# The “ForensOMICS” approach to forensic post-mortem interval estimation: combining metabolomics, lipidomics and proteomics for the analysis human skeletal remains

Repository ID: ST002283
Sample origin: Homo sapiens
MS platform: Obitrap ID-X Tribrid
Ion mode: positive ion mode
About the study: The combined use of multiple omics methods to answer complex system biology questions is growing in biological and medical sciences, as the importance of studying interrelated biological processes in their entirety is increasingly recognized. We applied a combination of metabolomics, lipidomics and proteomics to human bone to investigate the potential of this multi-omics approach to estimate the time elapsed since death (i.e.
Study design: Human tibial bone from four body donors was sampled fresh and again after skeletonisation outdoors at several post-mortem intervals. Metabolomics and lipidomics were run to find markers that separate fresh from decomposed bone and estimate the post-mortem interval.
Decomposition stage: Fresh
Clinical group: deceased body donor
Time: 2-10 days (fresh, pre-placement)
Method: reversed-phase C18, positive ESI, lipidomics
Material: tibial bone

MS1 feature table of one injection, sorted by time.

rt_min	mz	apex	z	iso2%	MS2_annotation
9.61	964.8160	4.5e6	1	-
9.61	1018.8625	2.7e6	-	-
9.61	909.7135	2.4e6	1	-
9.62	815.6991	1.1e8	1	15	C47H95N2O6P [M+H]+
9.63	784.6651	2.8e6	1	15	C46H90NO8+
9.65	837.6809	3.0e6	1	-
9.66	931.7766	1.7e7	-	-
9.66	958.8027	1.4e7	1	-
9.66	810.6806	5.3e6	1	-
9.69	952.8144	3.5e6	1	26
9.69	933.7131	2.9e6	1	-
9.72	935.7278	2.6e6	-	-
9.74	860.7320	8.6e6	1	-
9.75	912.7633	2.0e7	-	-
9.75	886.7477	1.5e7	1	-	C55H96O7 [M+NH4]+
9.75	914.7758	1.1e7	1	-
9.75	940.7940	1.0e7	1	25
9.75	832.7013	4.5e6	1	-
9.75	806.6856	2.4e6	1	-
9.79	640.5871	5.7e6	1	10	DG 36:1, C39H74O5 [M+NH4]+
9.79	890.7432	3.1e6	1	-
9.79	918.7735	2.3e6	-	-
9.83	913.7666	1.2e7	-	-
9.83	858.7166	4.7e6	1	-
9.83	726.6391	4.1e6	1	12
9.83	698.6077	3.9e6	1	13
9.83	817.7142	2.8e6	1	16
9.83	812.6960	2.4e6	1	22	HexCer 42:1;O2, C48H93NO8 [M+H]+
9.83	1011.8593	2.3e6	1	-
9.87	648.6286	4.5e7	1	11	Cer 42:2;O2, C42H81NO3 [M+H]+
9.87	630.6181	1.1e7	1	-	C42H80NO2+
9.87	632.6326	6.9e6	1	10
9.87	670.6106	2.9e6	1	15
9.92	622.6129	3.2e7	1	10	Cer 40:1;O2, C40H79NO3 [M+H]+
9.92	606.6174	6.4e6	1	11	C40H80NO2+
9.92	954.7737	3.8e6	1	-
9.92	884.7327	2.9e6	1	-
9.92	1036.8733	2.3e6	1	25
9.93	852.7271	1.0e7	-	-
9.93	604.6025	9.9e6	1	-	C40H78NO2+
9.93	982.8234	5.2e6	1	-
9.93	1010.8542	3.5e6	-	-
9.93	829.7152	2.1e6	1	-
9.94	883.6986	2.8e6	-	-
9.95	878.7431	4.3e7	1	29
9.95	1008.8417	5.5e6	1	-
9.96	938.7763	3.2e6	1	-
9.98	906.7700	4.8e7	1	-
9.98	910.7490	3.9e6	1	-
9.98	822.7164	2.6e6	1	17
9.98	768.6705	2.0e6	1	15
9.99	794.6859	5.3e6	1	-
10.02	909.7138	6.1e6	1	-
10.03	904.7587	1.4e8	1	-
10.03	958.8049	3.3e7	1	-
10.03	966.8312	6.3e6	1	24
10.03	993.8503	5.1e6	1	-
10.03	836.7319	3.4e6	-	-
10.03	1020.8781	2.2e6	-	-
10.04	930.7742	1.4e8	1	-
10.04	935.7289	5.6e6	-	-
10.07	960.8166	1.3e7	-	-
10.07	992.8470	7.3e6	-	-
10.07	936.7326	3.2e6	-	-
10.08	827.7115	2.9e6	1	-	C53H94O6 [M+H]+
10.10	937.7426	2.9e6	1	-
10.11	862.7477	1.3e7	1	-
10.16	853.7283	6.6e6	-	-
10.16	893.7179	2.4e6	1	-
10.16	888.7633	4.6e7	1	-
10.16	916.7910	2.6e7	1	-
10.18	944.8171	5.0e6	-	-
10.18	893.7628	2.7e6	1	16
10.21	636.6285	1.1e7	1	11	Cer 41:1;O2, C41H81NO3 [M+H]+
10.21	892.7590	4.7e6	-	-
10.21	618.6178	3.0e6	1	-
10.21	919.7329	3.0e6	-	-
10.21	918.7743	4.6e6	-	-
10.23	869.7213	3.6e6	1	-
10.23	920.7876	2.9e6	-	-
10.23	854.7353	4.4e6	-	-
10.24	914.7790	5.5e7	1	-	C57H100O7 [M+NH4]+
10.24	942.8099	2.1e7	1	-
10.27	886.7478	1.4e7	1	-	C55H100NO7+
10.27	940.7938	1.0e7	1	-
10.27	860.7323	6.1e6	1	-
10.27	895.7359	3.5e6	-	-
10.27	919.7789	2.8e6	-	-
10.27	946.8053	2.7e6	1	-
10.27	984.8195	2.5e6	1	-
10.27	834.7169	2.2e6	1	-
10.35	880.7581	2.4e7	1	-
10.39	912.7632	1.3e7	1	-
10.41	911.7291	6.2e6	-	-
10.42	906.7742	1.5e8	1	22	C55H104NO8+
10.43	932.7897	1.7e8	1	-
10.43	960.8206	3.9e7	1	-
10.44	937.7449	7.0e6	1	19
10.46	699.5953	3.6e6	1	15
10.47	632.6337	9.0e6	1	-	C42H83NO3 [M+H-H2O]+
10.47	634.6481	4.4e6	1	14
10.48	650.6442	3.3e7	1	11	Cer 42:1;O2, C42H83NO3 [M+H]+
10.49	840.7273	2.0e6	-	-
10.54	647.5760	3.0e6	1	16
10.55	855.7425	7.6e6	1	20	C55H98O6 [M+H]+
10.55	367.3365	6.7e6	1	-
10.55	369.3522	5.4e6	1	-
10.55	710.6431	4.5e6	1	14
10.55	736.6447	3.9e6	1	19
10.55	866.7432	3.5e6	1	-
10.55	864.7631	1.1e7	1	-
10.55	894.7744	3.0e6	1	18
10.56	916.7948	7.1e7	1	-	C57H106NO7+
10.56	890.7792	5.9e7	1	-
10.56	882.7669	6.5e6	-	-
10.56	896.7381	2.2e6	-	-
10.59	763.6633	2.2e6	-	-
10.62	944.8255	2.4e7	1	-
10.62	762.6600	4.2e6	-	-	TG 44:3, C47H84O6 [M+NH4]+
10.62	920.7894	3.8e6	1	-
10.62	663.5709	6.0e6	1	14	C45H75O3+
10.62	862.7482	5.5e6	1	-	C53H100NO7+
10.62	708.6285	5.2e6	1	-
10.62	871.7372	4.8e6	1	16
10.62	788.6756	3.4e6	1	-
10.64	921.7490	3.9e6	1	-
10.64	948.8207	2.1e6	-	-
10.65	897.7517	4.6e6	1	-
10.68	883.7751	3.1e6	-	-
10.68	814.6909	2.4e6	1	-
10.73	888.7638	1.9e7	-	-	C55H98O7 [M+NH4]+
10.73	936.8173	1.7e7	-	-
10.73	909.7935	1.7e7	1	13
10.73	938.8273	2.8e6	-	-
10.73	915.7827	1.3e7	-	-
10.76	913.7456	2.8e6	-	-
10.77	908.7899	2.8e7	-	-	C55H106NO8+
10.77	914.7794	2.0e7	-	-	C57H104NO7+
10.77	942.8102	1.5e7	1	-
10.77	889.7672	1.2e7	-	-
10.77	937.8227	8.3e6	-	-
10.84	935.8089	2.4e7	-	-
10.84	962.8364	1.9e7	1	-
10.84	988.8516	2.4e6	-	-
10.87	939.7611	3.7e6	1	-
10.90	892.7944	1.6e7	1	26
10.90	920.8235	1.3e7	1	14
10.90	964.8440	4.2e6	-	-
10.91	918.8102	2.1e7	1	-
10.91	946.8412	1.2e7	1	20
10.91	923.7649	2.2e6	1	-
10.96	868.7585	6.6e6	1	27
10.96	896.7884	5.6e6	1	16
10.97	922.8063	3.6e6	1	24
10.98	738.6603	7.2e6	1	24
10.98	894.7744	4.5e6	1	-
10.98	767.6936	2.3e6	1	-
11.01	764.6756	1.7e7	1	-
11.02	790.6912	1.5e7	1	-	TG 46:3, C49H88O6 [M+NH4]+
11.02	792.7049	1.1e7	1	13
11.02	864.7636	5.8e6	1	-
11.02	819.7247	4.6e6	1	6
11.02	908.7323	2.1e6	1	-
11.02	882.7168	2.1e6	1	26
11.07	818.7199	7.8e6	-	-
11.11	816.7067	2.0e7	1	-
11.11	890.7794	1.2e7	1	-	C55H100O7 [M+NH4]+
11.11	944.8262	1.1e7	1	-	C59H110NO7+
11.11	844.7363	1.1e7	1	17
11.17	842.7219	1.7e7	1	-	TG 50:5, C53H92O6 [M+NH4]+
11.17	870.7511	1.0e7	1	19
11.17	936.8211	5.8e6	1	-
11.17	964.8521	4.2e6	1	21
11.17	910.8047	2.0e6	-	-
11.22	868.7378	1.2e7	1	-	TG 52:6, C55H94O6 [M+NH4]+
11.22	896.7657	7.8e6	1	20	C57H102NO6+
11.24	894.7535	1.9e7	1	-
11.24	922.7835	1.0e7	1	25
11.35	948.8567	2.7e6	1	16
11.44	740.6761	6.0e6	1	14
11.44	910.7484	2.7e6	1	-
11.44	884.7324	2.4e6	1	24
11.45	766.6914	2.4e7	1	25	TG 44:1, C47H88O6 [M+NH4]+
11.45	794.7184	1.6e7	1	13
11.47	920.8248	7.5e6	1	-
11.47	946.8420	4.4e6	1	-
11.48	792.7070	5.1e7	1	-
11.48	820.7342	2.6e7	1	12
11.48	892.7950	9.6e6	1	28
11.48	918.8108	7.7e6	1	-	C57H104O7 [M+NH4]+
11.48	920.7687	3.7e6	1	-	C59H98O6 [M+NH4]+
11.48	797.6622	3.2e6	1	16
11.50	823.6776	4.0e6	1	20
11.53	818.7224	8.3e7	1	-
11.54	844.7376	1.0e8	1	-	TG 50:4, C53H94O6 [M+NH4]+
11.54	873.7705	2.0e7	1	7
11.54	850.6961	2.7e6	1	12
11.56	849.6926	4.5e6	-	-
11.58	872.7645	3.9e7	-	-
11.58	876.7119	2.7e6	-	-
11.64	870.7532	1.0e8	1	-	TG 52:5, C55H96O6 [M+NH4]+
11.67	896.7688	1.2e8	1	-
11.67	924.7994	3.4e7	1	24
11.67	901.7240	5.9e6	1	21
11.67	875.7083	5.6e6	-	-	C55H96O6 [M+Na]+
11.67	920.7686	5.3e6	1	-
11.67	946.7845	2.2e6	1	-
11.68	780.7070	3.3e6	1	-	TG 45:1, C48H90O6 [M+NH4]+
11.70	808.7337	2.2e6	-	-
11.73	844.7378	5.4e7	1	28	TG 50:4, C53H94O6 [M+NH4]+
11.73	818.7224	4.0e7	1	24
11.73	792.7070	1.9e7	1	17
11.73	526.4311	1.0e7	1	3
11.73	570.4571	8.4e6	1	9
11.73	614.4833	7.9e6	1	5
11.73	482.4054	7.9e6	1	4
11.73	806.7227	7.4e6	1	-	TG 47:2, C50H92O6 [M+NH4]+
11.73	658.5099	6.5e6	1	7
11.73	512.4155	6.1e6	1	4
11.73	702.5359	5.9e6	1	10
11.73	918.8103	5.3e6	1	-	C57H104O7 [M+NH4]+
11.73	468.3895	5.0e6	1	-
11.73	556.4414	5.0e6	1	8
11.73	600.4678	4.9e6	1	6
11.73	438.3791	4.7e6	1	-
11.73	644.4940	4.1e6	1	-
11.73	892.7945	4.0e6	-	-
11.73	746.5622	4.0e6	1	11
11.73	791.5590	3.3e6	-	-
11.73	790.5881	3.0e6	1	-
11.73	688.5200	2.8e6	-	-
11.73	711.5048	2.8e6	1	-
11.73	835.5851	2.7e6	1	-
11.73	894.7529	2.6e6	1	-
11.73	540.4469	2.5e6	1	-
11.73	496.4210	2.4e6	1	-
11.73	732.5465	2.1e6	1	-
11.73	628.4990	2.1e6	1	-
11.74	886.7476	2.2e6	1	-
11.75	832.7382	1.1e7	1	-	TG 49:3, C52H94O6 [M+NH4]+
11.75	860.7662	6.3e6	1	17
11.75	914.7775	2.0e6	1	-
11.79	818.7224	2.9e6	1	-
11.79	858.7532	1.5e7	1	-	TG 51:4, C54H96O6 [M+NH4]+
11.79	886.7833	9.3e6	1	18
11.82	884.7690	6.7e6	1	-
11.82	912.8002	3.6e6	1	17
11.85	948.8004	3.3e6	1	-
11.86	950.8147	8.2e6	1	-
11.88	896.7691	2.7e7	1	-	C55H103NNaO6+
11.88	844.7383	9.6e6	1	-	TG 50:4, C53H94O6 [M+NH4]+
11.88	818.7231	6.6e6	1	-
11.88	952.8226	2.1e6	1	-
11.89	922.7848	2.4e7	1	-	TG 56:7, C59H100O6 [M+NH4]+
11.92	850.7732	6.3e6	1	-
11.92	825.6930	4.8e6	1	20	C51H94O6 [M+Na]+
11.92	799.6778	3.1e6	1	16
11.93	794.7223	7.4e7	1	19
11.93	822.7471	3.6e7	1	10
11.93	768.7068	1.0e7	1	17
11.96	820.7378	1.7e8	1	-	TG 48:2, C51H94O6 [M+NH4]+
11.96	849.7682	2.3e7	-	-
11.96	876.7885	8.9e6	1	-
11.96	851.7080	5.2e6	1	20	C53H96O6 [M+Na]+
11.99	846.7530	3.2e8	1	22	TG 50:3, C53H96O6 [M+NH4]+
11.99	875.7828	3.2e7	-	-
12.01	872.7687	4.6e8	1	24
12.01	903.8087	2.7e6	-	-
12.04	898.7840	3.0e8	1	-	TG 54:5, C57H100O6 [M+NH4]+
12.04	877.7237	6.4e6	1	-
12.04	896.7681	6.1e6	1	-
12.04	871.7555	4.4e6	-	-
12.04	756.0326	2.1e6	-	-
12.08	900.7944	1.0e8	1	11
12.08	926.8147	4.1e7	1	22
12.08	903.7392	5.6e6	-	-	C57H100O6 [M+Na]+
12.09	922.7841	6.1e6	1	-
12.11	904.7426	3.4e6	-	-
12.15	820.7372	2.3e7	1	19	TG 48:2, C51H94O6 [M+NH4]+
12.15	794.7214	7.7e6	1	-
12.15	896.7681	7.1e6	1	-	TG 54:6, C57H98O6 [M+NH4]+
12.18	808.7384	1.1e7	1	20
12.19	836.7636	7.8e6	1	12
12.21	834.7539	2.6e7	1	-	TG 49:2, C52H96O6 [M+NH4]+
12.22	860.7691	5.3e7	1	-	TG 51:3, C54H98O6 [M+NH4]+
12.22	886.7847	2.5e7	1	-	TG 53:4, C56H100O6 [M+NH4]+
12.22	888.7982	2.1e7	1	19
12.22	865.7245	3.4e6	1	20	C54H98O6 [M+Na]+
12.23	914.8157	8.3e6	1	25
12.23	950.8160	6.1e6	1	-	TG 58:7, C61H104O6 [M+NH4]+
12.24	978.8470	2.1e6	1	35
12.26	872.7690	1.1e8	1	21
12.26	898.7845	7.8e7	1	-	TG 54:5, C57H100O6 [M+NH4]+
12.26	846.7534	5.9e7	1	22	TG 50:3, C53H96O6 [M+NH4]+
12.26	820.7380	3.0e7	1	20	TG 48:2, C51H94O6 [M+NH4]+
12.26	896.7691	9.3e6	1	-
12.26	794.7223	8.1e6	-	-
12.26	870.7537	8.1e6	-	-	TG 52:5, C55H96O6 [M+NH4]+
12.26	570.4574	7.1e6	1	7
12.26	844.7381	6.5e6	-	-
12.26	614.4836	6.1e6	1	6
12.26	658.5100	5.7e6	1	8
12.26	512.4157	4.6e6	1	5
12.26	702.5360	4.5e6	1	-
12.26	556.4416	4.0e6	-	-
12.26	726.0224	3.9e6	2	-
12.26	770.0480	3.7e6	-	-
12.26	644.4941	3.6e6	1	8
12.26	813.5725	2.9e6	2	-
12.26	877.7242	2.6e6	1	-
12.26	688.5202	2.5e6	1	-
12.26	527.4346	2.3e6	-	-
12.26	755.5309	2.3e6	1	-
12.26	922.7840	2.3e6	-	-
12.26	704.5105	2.2e6	1	-
12.26	689.9934	2.2e6	1	-
12.26	777.5436	2.1e6	2	-
12.26	790.5880	2.0e6	1	-
12.29	924.8004	2.6e7	1	-	TG 56:6, C59H102O6 [M+NH4]+
12.29	952.8303	9.5e6	1	26
12.29	912.8003	2.8e6	1	-	TG 55:5, C58H102O6 [M+NH4]+
12.33	872.7686	3.4e7	1	-
12.33	846.7529	1.6e7	1	-	TG 50:3, C53H96O6 [M+NH4]+
12.33	820.7376	8.1e6	1	-	TG 48:2, C51H94O6 [M+NH4]+
12.40	853.7242	5.0e6	1	-	C53H98O6 [M+Na]+
12.40	827.7093	2.4e6	1	-
12.41	848.7687	3.7e8	1	22	TG 50:2, C53H98O6 [M+NH4]+
12.41	822.7536	1.7e8	1	17	TG 48:1, C51H96O6 [M+NH4]+
12.41	877.7971	3.4e7	1	5
12.41	796.7379	1.1e7	1	18	TG 46:0, C49H94O6 [M+NH4]+
12.45	874.8858	3.7e6	1	20
12.45	874.8642	2.6e6	1	-
12.45	900.9048	2.5e6	1	-
12.47	872.7683	3.2e7	1	-
12.47	898.7836	2.4e7	1	-
12.47	846.7528	1.6e7	1	-
12.48	874.7842	6.2e8	1	21
12.48	900.7994	3.9e8	1	29
12.48	880.7425	4.3e6	1	-
12.52	928.8300	4.0e7	1	22
12.52	879.7393	6.6e6	-	-	C55H100O6 [M+Na]+
12.54	905.7547	5.3e6	1	-
12.55	872.7686	6.4e6	1	-
12.55	898.7841	4.5e6	1	-	TG 54:5, C57H100O6 [M+NH4]+
12.55	846.7529	3.3e6	1	-	TG 50:3, C53H96O6 [M+NH4]+
12.64	862.7848	6.2e7	1	29
12.64	836.7692	2.7e7	1	21	TG 49:1, C52H98O6 [M+NH4]+
12.64	890.8126	2.4e7	1	16
12.64	926.8159	1.7e7	1	-	TG 56:5, C59H104O6 [M+NH4]+
12.64	952.8316	6.2e6	1	-	TG 58:6, C61H106O6 [M+NH4]+
12.64	954.8451	5.8e6	1	25
12.64	867.7399	3.9e6	1	-
12.66	872.7686	4.1e6	1	-
12.66	898.7838	2.8e6	1	-	TG 54:5, C57H100O6 [M+NH4]+
12.68	888.8002	3.6e7	1	-	TG 53:3, C56H102O6 [M+NH4]+
12.71	916.8306	1.2e7	1	21
12.71	914.8158	5.7e6	1	-	TG 55:4, C58H104O6 [M+NH4]+
12.71	893.7554	2.7e6	-	-
12.75	874.7843	1.2e7	1	-
12.75	848.7688	5.3e6	1	-	TG 50:2, C53H98O6 [M+NH4]+
12.75	872.7690	2.9e6	1	-
12.81	874.7838	6.6e7	1	-
12.81	900.7993	4.4e7	1	-
12.81	848.7680	2.6e7	1	-	TG 50:2, C53H98O6 [M+NH4]+
12.81	872.7684	1.4e7	1	-
12.81	898.7838	9.8e6	1	-	TG 54:5, C57H100O6 [M+NH4]+
12.81	822.7527	7.1e6	-	-
12.81	846.7527	6.3e6	1	-
12.89	876.7999	4.9e8	1	21	TG 52:2, C55H102O6 [M+NH4]+
12.90	850.7841	1.4e8	1	18
12.90	905.8304	3.4e7	1	6
12.90	577.5188	2.2e6	1	-
12.92	824.7688	3.0e6	1	-
12.93	902.8152	3.0e8	1	31	TG 54:3, C57H104O6 [M+NH4]+
12.93	928.8304	1.3e7	1	-	TG 56:4, C59H106O6 [M+NH4]+
12.97	881.7550	5.9e6	1	-	C55H102O6 [M+Na]+
12.98	930.8455	3.4e7	1	22
12.98	907.7704	6.7e6	1	23	C57H104O6 [M+Na]+
13.04	874.7849	6.6e6	1	-
13.04	900.8004	4.4e6	1	-
13.04	848.7689	2.9e6	1	-	TG 50:2, C53H98O6 [M+NH4]+
13.06	858.7903	2.8e6	1	-
13.10	876.8005	5.3e7	1	20	TG 52:2, C55H102O6 [M+NH4]+
13.10	874.7860	4.0e7	1	-
13.10	900.8013	2.7e7	1	-
13.10	848.7702	1.6e7	1	-	TG 50:2, C53H98O6 [M+NH4]+
13.10	850.7845	1.4e7	1	16
13.10	872.7705	7.2e6	1	-
13.10	898.7857	5.2e6	1	-	C55H105NNaO6+
13.10	822.7546	4.2e6	1	26
13.10	846.7546	3.3e6	1	-	TG 50:3, C53H96O6 [M+NH4]+
13.10	862.7854	2.3e6	1	-
13.10	888.8013	2.0e6	1	-
13.15	890.8162	2.4e7	1	-	TG 53:2, C56H104O6 [M+NH4]+
13.15	864.8005	1.2e7	1	20	TG 51:1, C54H102O6 [M+NH4]+
13.15	918.8461	9.1e6	1	21
13.15	916.8319	5.5e6	1	-	TG 55:3, C58H106O6 [M+NH4]+
13.16	808.7748	2.3e6	1	27
13.18	876.8003	5.4e7	1	19	TG 52:2, C55H102O6 [M+NH4]+
13.18	902.8157	4.2e7	1	28	TG 54:3, C57H104O6 [M+NH4]+
